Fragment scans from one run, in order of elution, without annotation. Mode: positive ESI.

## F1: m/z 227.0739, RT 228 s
77.039 → 16, 79.052 → 6, 81.034 → 4, 81.070 → 10, 91.054 → 25, 92.060 → 2, 93.071 → 32, 94.072 → 3, 95.051 → 3, 103.053 → 15, 105.068 → 5, 107.049 → 6, 109.063 → 3, 119.049 → 2, 121.065 → 100, 122.068 → 4, 131.048 → 9, 149.059 → 38, 150.061 → 5, 159.044 → 5, 177.054 → 4

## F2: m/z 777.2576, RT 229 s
149.059 → 6, 177.055 → 6, 181.086 → 4, 191.068 → 2, 209.081 → 75, 210.084 → 7, 227.091 → 100, 228.094 → 11

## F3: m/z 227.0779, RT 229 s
71.016 → 2, 77.038 → 14, 79.053 → 7, 81.033 → 2, 81.070 → 8, 82.071 → 2, 91.055 → 20, 93.070 → 40, 103.054 → 18, 104.059 → 2, 105.070 → 5, 107.049 → 5, 119.047 → 7, 120.057 → 2, 121.065 → 100, 122.069 → 7, 131.048 → 10, 149.059 → 39, 150.063 → 3, 159.043 → 5, 163.082 → 2, 177.061 → 2

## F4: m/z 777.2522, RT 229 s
149.059 → 5, 177.054 → 6, 181.087 → 3, 191.070 → 3, 209.081 → 71, 210.085 → 8, 227.091 → 100, 228.096 → 10, 325.112 → 2, 371.131 → 2

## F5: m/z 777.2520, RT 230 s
149.059 → 6, 177.054 → 5, 181.085 → 5, 191.071 → 3, 209.081 → 67, 210.086 → 7, 227.091 → 100, 228.094 → 10

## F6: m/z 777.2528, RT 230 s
149.058 → 5, 177.054 → 4, 181.085 → 4, 191.068 → 3, 209.081 → 70, 210.085 → 7, 227.092 → 100, 228.095 → 11

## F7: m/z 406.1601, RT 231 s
79.054 → 3, 81.066 → 8, 85.026 → 3, 103.058 → 4, 121.064 → 13, 131.049 → 3, 145.053 → 4, 149.059 → 83, 150.064 → 8, 159.042 → 8, 161.154 → 3, 177.056 → 58, 178.057 → 12, 181.087 → 15, 185.049 → 3, 191.069 → 20, 209.080 → 100, 210.089 → 10, 211.084 → 4, 227.098 → 14, 228.099 → 4, 229.105 → 3

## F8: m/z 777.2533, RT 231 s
149.060 → 5, 177.054 → 6, 181.084 → 5, 191.070 → 3, 209.081 → 71, 210.085 → 7, 227.091 → 100, 228.095 → 11

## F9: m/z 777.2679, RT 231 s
149.060 → 5, 177.053 → 6, 181.085 → 4, 191.069 → 3, 209.081 → 72, 210.084 → 7, 227.091 → 100, 228.095 → 11, 325.113 → 2

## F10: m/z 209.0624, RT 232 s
77.038 → 39, 79.053 → 13, 81.034 → 5, 81.071 → 9, 91.054 → 36, 92.057 → 4, 93.069 → 38, 103.053 → 28, 105.044 → 6, 105.071 → 7, 107.051 → 4, 109.063 → 8, 121.063 → 100, 122.067 → 8, 131.049 → 10, 133.056 → 5, 148.073 → 14, 149.059 → 44, 150.065 → 5, 159.043 → 5, 176.071 → 4, 177.061 → 3

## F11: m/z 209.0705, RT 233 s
77.039 → 43, 79.055 → 12, 81.033 → 5, 81.069 → 13, 91.053 → 36, 93.070 → 38, 94.074 → 4, 103.053 → 30, 104.059 → 5, 105.069 → 10, 107.046 → 5, 109.068 → 5, 119.049 → 4, 121.065 → 100, 122.068 → 11, 131.050 → 11, 134.062 → 7, 148.076 → 10, 149.059 → 46, 150.060 → 5, 159.042 → 5, 176.069 → 4

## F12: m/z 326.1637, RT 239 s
69.032 → 12, 83.086 → 8, 85.029 → 100, 86.030 → 8, 91.039 → 13, 97.027 → 21, 99.044 → 14, 103.043 → 5, 109.029 → 14, 127.038 → 17, 145.051 → 20, 145.085 → 7, 146.945 → 5

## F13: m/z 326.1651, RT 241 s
61.028 → 11, 69.039 → 9, 83.086 → 10, 85.028 → 100, 87.043 → 9, 91.040 → 9, 97.031 → 10, 99.042 → 7, 101.096 → 10, 115.050 → 5, 127.040 → 22, 128.041 → 8, 145.053 → 27, 146.054 → 8

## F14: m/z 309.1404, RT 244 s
69.031 → 11, 74.032 → 5, 81.033 → 8, 83.084 → 9, 85.028 → 100, 86.033 → 5, 97.027 → 11, 99.044 → 4, 100.010 → 4, 109.030 → 4, 115.036 → 6, 127.039 → 16, 128.062 → 4, 145.052 → 9, 163.064 → 4

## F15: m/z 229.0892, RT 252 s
67.056 → 13, 71.011 → 14, 79.054 → 23, 81.069 → 100, 83.050 → 7, 93.071 → 7, 95.085 → 10, 99.003 → 8, 103.051 → 9, 105.071 → 68, 107.049 → 7, 109.064 → 27, 111.043 → 86, 125.058 → 12, 133.065 → 55, 134.070 → 7, 135.080 → 17, 137.064 → 10, 151.075 → 14, 153.063 → 6, 161.061 → 25, 179.072 → 15

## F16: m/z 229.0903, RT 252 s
67.055 → 12, 71.013 → 15, 79.055 → 29, 81.070 → 100, 82.073 → 10, 83.048 → 17, 93.071 → 11, 95.085 → 12, 103.039 → 11, 105.069 → 58, 109.065 → 46, 111.044 → 83, 112.047 → 12, 115.054 → 11, 123.078 → 13, 133.065 → 73, 135.080 → 27, 137.059 → 16, 151.076 → 24, 153.055 → 18, 161.059 → 42, 179.072 → 19

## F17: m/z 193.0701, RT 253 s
77.038 → 10, 79.053 → 38, 81.069 → 10, 91.052 → 8, 103.054 → 36, 105.069 → 100, 106.071 → 10, 107.045 → 6, 115.052 → 8, 131.061 → 5, 133.065 → 22, 159.043 → 6, 161.059 → 43, 163.039 → 7, 177.056 → 8

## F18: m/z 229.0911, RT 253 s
67.054 → 7, 71.012 → 16, 79.053 → 24, 81.069 → 100, 82.079 → 9, 83.049 → 9, 91.051 → 9, 93.071 → 14, 95.089 → 9, 105.069 → 52, 107.049 → 7, 109.065 → 42, 111.044 → 73, 123.081 → 9, 125.061 → 10, 133.065 → 67, 135.079 → 33, 137.059 → 12, 151.075 → 23, 153.051 → 12, 161.058 → 33, 179.074 → 20

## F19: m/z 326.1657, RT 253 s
61.028 → 6, 69.032 → 4, 83.084 → 14, 85.028 → 100, 86.031 → 4, 87.044 → 8, 91.041 → 8, 97.029 → 18, 99.042 → 6, 101.105 → 7, 109.030 → 13, 115.035 → 6, 121.075 → 4, 127.039 → 24, 145.047 → 25, 163.062 → 4

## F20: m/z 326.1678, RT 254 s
69.034 → 9, 81.035 → 11, 83.085 → 7, 85.028 → 100, 87.044 → 4, 91.038 → 14, 97.027 → 28, 99.042 → 9, 101.096 → 9, 109.034 → 7, 127.038 → 22, 128.035 → 5, 145.049 → 35, 163.066 → 4, 167.036 → 4

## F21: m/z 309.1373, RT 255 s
61.028 → 8, 69.032 → 10, 83.085 → 6, 85.028 → 100, 86.030 → 7, 97.028 → 18, 99.043 → 5, 101.021 → 5, 101.095 → 5, 109.029 → 9, 115.041 → 4, 127.040 → 22, 145.050 → 10, 147.094 → 4, 163.064 → 4

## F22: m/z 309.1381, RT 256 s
61.029 → 5, 69.033 → 8, 73.026 → 5, 81.041 → 7, 83.085 → 14, 85.028 → 100, 86.030 → 8, 87.050 → 4, 97.029 → 15, 99.042 → 6, 101.099 → 4, 103.043 → 4, 109.030 → 15, 115.041 → 10, 127.040 → 19, 145.051 → 25, 163.057 → 4

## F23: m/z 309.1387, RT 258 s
61.028 → 6, 69.032 → 13, 73.026 → 7, 81.030 → 6, 81.061 → 3, 83.085 → 18, 85.028 → 100, 86.031 → 5, 91.039 → 4, 97.029 → 17, 99.044 → 7, 103.039 → 5, 109.028 → 10, 115.038 → 8, 127.038 → 23, 128.038 → 4, 145.048 → 9, 147.100 → 3, 163.064 → 7

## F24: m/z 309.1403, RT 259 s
61.029 → 3, 69.034 → 10, 73.026 → 6, 81.034 → 4, 83.084 → 12, 85.027 → 100, 86.027 → 4, 91.038 → 5, 97.029 → 10, 99.045 → 5, 109.028 → 5, 115.041 → 5, 127.042 → 15, 145.049 → 12, 145.098 → 3, 146.058 → 3, 163.066 → 4, 248.117 → 3

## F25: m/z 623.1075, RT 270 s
271.058 → 100, 272.067 → 10, 273.080 → 6, 447.093 → 12, 447.178 → 5

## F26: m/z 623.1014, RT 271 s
271.060 → 100, 272.058 → 16, 447.098 → 6, 448.082 → 4

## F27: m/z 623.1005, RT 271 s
131.025 → 4, 271.061 → 100, 272.058 → 11, 273.058 → 3, 446.103 → 3, 447.095 → 12, 447.173 → 5, 598.892 → 3

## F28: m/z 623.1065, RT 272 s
271.060 → 100, 271.166 → 4, 272.063 → 18, 272.140 → 5, 273.064 → 3, 447.087 → 13

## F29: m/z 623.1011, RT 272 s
261.189 → 4, 271.061 → 100, 272.063 → 15, 273.075 → 3, 447.096 → 10

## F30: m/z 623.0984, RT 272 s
271.059 → 100, 272.060 → 12, 447.090 → 10, 448.067 → 2, 449.083 → 3

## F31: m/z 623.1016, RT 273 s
85.028 → 5, 271.060 → 100, 271.182 → 2, 272.064 → 24, 273.068 → 3, 405.702 → 2, 447.096 → 6, 489.206 → 3

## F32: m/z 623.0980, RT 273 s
85.027 → 3, 270.028 → 2, 271.061 → 100, 272.063 → 14, 447.083 → 13, 448.086 → 4, 493.829 → 2

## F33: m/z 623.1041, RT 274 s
271.060 → 100, 272.063 → 20, 273.065 → 2, 447.095 → 12, 447.180 → 4, 448.090 → 3, 505.479 → 3

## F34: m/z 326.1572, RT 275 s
61.028 → 5, 69.032 → 8, 81.033 → 13, 83.085 → 7, 85.029 → 100, 87.043 → 5, 91.039 → 6, 97.028 → 26, 99.044 → 8, 101.097 → 10, 109.028 → 11, 115.038 → 4, 127.039 → 17, 128.044 → 4, 145.049 → 21, 146.052 → 4

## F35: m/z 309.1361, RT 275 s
61.029 → 5, 69.032 → 6, 73.029 → 6, 81.032 → 5, 83.083 → 17, 85.028 → 100, 86.038 → 8, 87.041 → 6, 91.036 → 6, 97.030 → 19, 99.042 → 11, 101.022 → 4, 109.028 → 8, 115.038 → 8, 115.091 → 4, 127.040 → 21, 145.051 → 13, 145.115 → 4

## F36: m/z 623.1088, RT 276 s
85.032 → 3, 148.904 → 2, 271.060 → 100, 272.065 → 19, 273.069 → 5, 447.082 → 7, 447.118 → 6, 448.096 → 2, 571.467 → 2

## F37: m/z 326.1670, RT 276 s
69.033 → 10, 71.050 → 5, 73.028 → 10, 81.036 → 9, 83.084 → 5, 83.116 → 6, 85.029 → 100, 86.036 → 9, 91.039 → 9, 97.027 → 20, 99.045 → 8, 101.094 → 16, 109.029 → 10, 110.027 → 7, 115.038 → 8, 127.038 → 16, 145.049 → 38, 146.052 → 5

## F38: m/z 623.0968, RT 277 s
271.060 → 100, 272.067 → 18, 273.076 → 3, 390.707 → 2, 447.092 → 12, 448.102 → 3

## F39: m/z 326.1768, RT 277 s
69.032 → 13, 73.029 → 5, 81.030 → 5, 83.085 → 8, 85.028 → 100, 86.029 → 6, 87.049 → 7, 91.041 → 6, 97.029 → 23, 99.044 → 5, 101.030 → 5, 101.098 → 6, 109.028 → 11, 115.041 → 4, 127.038 → 17, 145.049 → 30, 149.054 → 3

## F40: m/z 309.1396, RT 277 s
61.027 → 5, 69.034 → 9, 81.033 → 11, 83.083 → 10, 85.029 → 100, 87.050 → 4, 91.040 → 5, 97.027 → 14, 99.044 → 5, 101.097 → 6, 109.028 → 6, 115.040 → 6, 127.037 → 21, 145.048 → 15, 146.055 → 4, 265.109 → 4

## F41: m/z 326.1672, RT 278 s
61.025 → 4, 69.034 → 7, 69.069 → 4, 73.027 → 3, 81.028 → 4, 83.085 → 10, 85.028 → 100, 86.034 → 4, 87.044 → 7, 97.028 → 24, 98.032 → 4, 99.044 → 5, 101.096 → 9, 109.031 → 5, 127.040 → 29, 145.049 → 29, 163.059 → 4

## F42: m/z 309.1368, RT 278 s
61.032 → 4, 69.033 → 11, 71.049 → 5, 73.026 → 6, 83.085 → 17, 85.028 → 100, 86.032 → 4, 87.044 → 4, 91.040 → 5, 97.027 → 17, 99.044 → 7, 101.101 → 4, 109.030 → 9, 115.045 → 10, 127.041 → 28, 128.043 → 6, 145.051 → 19, 146.063 → 6, 163.071 → 5

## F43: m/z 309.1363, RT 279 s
61.036 → 5, 69.035 → 10, 73.026 → 7, 83.085 → 8, 85.028 → 100, 86.034 → 8, 87.042 → 4, 97.029 → 11, 101.096 → 8, 109.027 → 13, 110.031 → 4, 115.037 → 8, 127.040 → 26, 145.049 → 14

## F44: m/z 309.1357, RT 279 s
61.031 → 5, 69.033 → 15, 81.034 → 11, 83.087 → 9, 85.028 → 100, 86.034 → 5, 87.045 → 6, 91.037 → 4, 97.028 → 28, 99.044 → 4, 101.098 → 13, 109.026 → 16, 115.041 → 8, 127.038 → 17, 128.057 → 5, 145.048 → 21, 163.069 → 4

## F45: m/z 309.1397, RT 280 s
61.029 → 4, 69.032 → 12, 73.028 → 6, 81.032 → 7, 83.088 → 6, 84.076 → 4, 85.028 → 100, 86.030 → 8, 87.044 → 8, 91.039 → 6, 97.030 → 16, 101.028 → 5, 101.095 → 7, 109.031 → 16, 115.043 → 7, 119.100 → 3, 127.038 → 25, 145.047 → 20, 146.054 → 4, 163.058 → 5

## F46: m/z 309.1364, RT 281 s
61.026 → 4, 69.034 → 8, 73.028 → 8, 75.037 → 3, 81.034 → 4, 83.086 → 16, 85.028 → 100, 86.033 → 6, 87.043 → 4, 91.040 → 3, 97.029 → 16, 99.042 → 5, 100.045 → 3, 101.095 → 5, 109.030 → 10, 110.038 → 3, 115.040 → 2, 127.040 → 20, 128.042 → 3, 145.050 → 13, 157.100 → 3, 163.056 → 4

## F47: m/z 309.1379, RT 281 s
61.028 → 3, 69.033 → 15, 70.044 → 3, 73.027 → 5, 81.037 → 6, 83.084 → 14, 85.028 → 100, 86.032 → 9, 91.040 → 8, 97.027 → 21, 98.034 → 4, 99.045 → 6, 101.026 → 3, 101.093 → 8, 103.037 → 3, 109.029 → 15, 115.041 → 8, 127.040 → 17, 145.052 → 18, 145.099 → 3, 146.053 → 3, 163.061 → 4

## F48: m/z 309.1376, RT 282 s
61.029 → 2, 69.034 → 7, 73.028 → 2, 83.085 → 7, 85.028 → 100, 86.031 → 2, 91.036 → 3, 97.029 → 10, 99.043 → 3, 101.099 → 3, 109.029 → 6, 115.038 → 3, 127.038 → 14, 145.050 → 11, 163.059 → 4

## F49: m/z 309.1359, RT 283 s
61.027 → 2, 69.033 → 11, 71.048 → 2, 73.029 → 5, 81.035 → 4, 83.085 → 10, 85.028 → 100, 86.030 → 6, 87.044 → 7, 91.039 → 6, 97.030 → 15, 99.047 → 4, 101.023 → 2, 101.095 → 7, 109.028 → 13, 115.039 → 5, 127.039 → 14, 145.051 → 6, 163.059 → 4

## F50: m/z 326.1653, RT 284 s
69.033 → 12, 71.055 → 3, 73.028 → 2, 81.035 → 4, 83.087 → 11, 85.029 → 100, 86.033 → 6, 87.049 → 7, 91.038 → 11, 97.028 → 25, 99.041 → 9, 101.095 → 9, 109.027 → 6, 115.035 → 6, 127.038 → 28, 145.051 → 18, 163.061 → 4

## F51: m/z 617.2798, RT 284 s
83.086 → 5, 85.028 → 27, 97.027 → 6, 101.097 → 10, 119.105 → 9, 127.039 → 16, 145.049 → 82, 146.059 → 4, 147.102 → 18, 163.059 → 100, 164.062 → 8, 245.139 → 3, 273.135 → 3, 309.151 → 37, 310.166 → 6, 325.104 → 4

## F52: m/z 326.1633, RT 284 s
61.027 → 4, 69.033 → 10, 71.052 → 3, 73.028 → 4, 81.039 → 3, 83.086 → 11, 85.028 → 100, 86.032 → 8, 87.046 → 4, 91.041 → 12, 97.029 → 17, 99.044 → 6, 101.094 → 11, 109.029 → 9, 115.038 → 5, 117.053 → 3, 127.038 → 27, 128.041 → 2, 145.049 → 31, 163.040 → 3

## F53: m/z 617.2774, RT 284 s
83.083 → 2, 85.029 → 29, 87.043 → 3, 91.038 → 8, 97.027 → 6, 101.097 → 12, 119.105 → 7, 127.041 → 16, 145.050 → 87, 146.059 → 4, 147.102 → 12, 163.061 → 100, 164.062 → 14, 181.065 → 3, 309.156 → 30, 310.168 → 4, 311.161 → 2, 325.121 → 4

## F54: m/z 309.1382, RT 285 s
69.033 → 9, 73.027 → 2, 81.031 → 4, 83.086 → 11, 85.028 → 100, 86.031 → 9, 87.042 → 3, 91.039 → 5, 97.029 → 12, 99.044 → 7, 101.024 → 2, 101.097 → 6, 103.037 → 3, 109.030 → 6, 115.036 → 5, 127.037 → 15, 145.049 → 14, 146.052 → 2, 163.059 → 5

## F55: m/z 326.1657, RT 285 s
61.029 → 4, 69.035 → 8, 73.028 → 5, 81.033 → 8, 83.084 → 10, 85.029 → 100, 87.046 → 10, 91.038 → 13, 97.027 → 24, 99.045 → 8, 101.094 → 10, 109.027 → 9, 115.037 → 6, 127.039 → 29, 128.048 → 2, 145.049 → 29, 146.051 → 2, 163.056 → 5

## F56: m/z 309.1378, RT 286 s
61.029 → 5, 69.032 → 9, 73.027 → 3, 81.033 → 3, 83.086 → 12, 85.028 → 100, 86.030 → 3, 87.042 → 5, 91.039 → 6, 97.028 → 16, 99.046 → 5, 101.095 → 3, 109.028 → 7, 115.038 → 4, 127.040 → 16, 145.050 → 12, 163.059 → 5

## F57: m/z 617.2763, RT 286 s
83.084 → 3, 85.028 → 34, 91.038 → 3, 97.030 → 3, 101.096 → 9, 109.027 → 2, 119.105 → 5, 127.039 → 11, 145.050 → 74, 146.055 → 6, 147.103 → 18, 163.061 → 100, 164.066 → 8, 165.107 → 2, 273.130 → 3, 309.154 → 28, 310.157 → 6, 325.110 → 2

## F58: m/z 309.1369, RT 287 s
61.029 → 3, 69.034 → 12, 73.027 → 3, 81.033 → 6, 83.085 → 11, 85.028 → 100, 86.031 → 6, 87.044 → 5, 91.039 → 3, 97.029 → 13, 99.045 → 4, 101.097 → 4, 109.028 → 6, 115.041 → 4, 127.040 → 16, 128.041 → 2, 145.048 → 11, 163.057 → 3

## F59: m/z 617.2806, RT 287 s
85.028 → 31, 91.039 → 8, 97.030 → 3, 101.096 → 8, 119.108 → 4, 127.039 → 13, 145.051 → 69, 146.052 → 8, 147.104 → 12, 148.106 → 2, 163.060 → 100, 164.064 → 8, 309.156 → 22, 310.161 → 4

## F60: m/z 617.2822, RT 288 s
85.028 → 36, 91.038 → 5, 97.028 → 3, 101.096 → 6, 109.026 → 4, 119.107 → 6, 127.038 → 17, 145.049 → 78, 146.055 → 5, 147.101 → 17, 163.060 → 100, 164.063 → 11, 273.139 → 2, 309.155 → 26, 310.158 → 4, 325.109 → 2

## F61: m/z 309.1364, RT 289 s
61.026 → 5, 69.034 → 11, 71.049 → 2, 73.031 → 3, 81.033 → 5, 83.084 → 12, 85.028 → 100, 86.031 → 8, 87.045 → 4, 91.040 → 7, 97.029 → 16, 99.045 → 8, 101.098 → 6, 109.029 → 12, 115.037 → 8, 127.040 → 22, 128.054 → 2, 145.049 → 17, 146.047 → 2, 163.060 → 5

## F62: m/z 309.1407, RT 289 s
61.029 → 3, 69.033 → 11, 73.028 → 3, 81.035 → 3, 83.086 → 11, 85.029 → 100, 86.032 → 6, 87.044 → 4, 91.043 → 5, 97.029 → 13, 99.044 → 8, 101.098 → 4, 103.037 → 2, 109.029 → 9, 115.039 → 6, 127.038 → 19, 145.052 → 15, 163.061 → 7

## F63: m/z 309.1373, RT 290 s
61.029 → 2, 69.033 → 11, 73.027 → 2, 81.033 → 4, 83.086 → 14, 85.029 → 100, 86.030 → 4, 87.043 → 4, 91.039 → 4, 97.028 → 10, 99.045 → 4, 101.095 → 6, 109.028 → 9, 115.039 → 5, 127.037 → 15, 145.051 → 11, 163.059 → 3

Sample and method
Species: Eremophila calcicola
Instrument: micrOTOF-Q II
Setting: eremean
Material: leaf extract
Phylogenetic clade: h14
Dataset: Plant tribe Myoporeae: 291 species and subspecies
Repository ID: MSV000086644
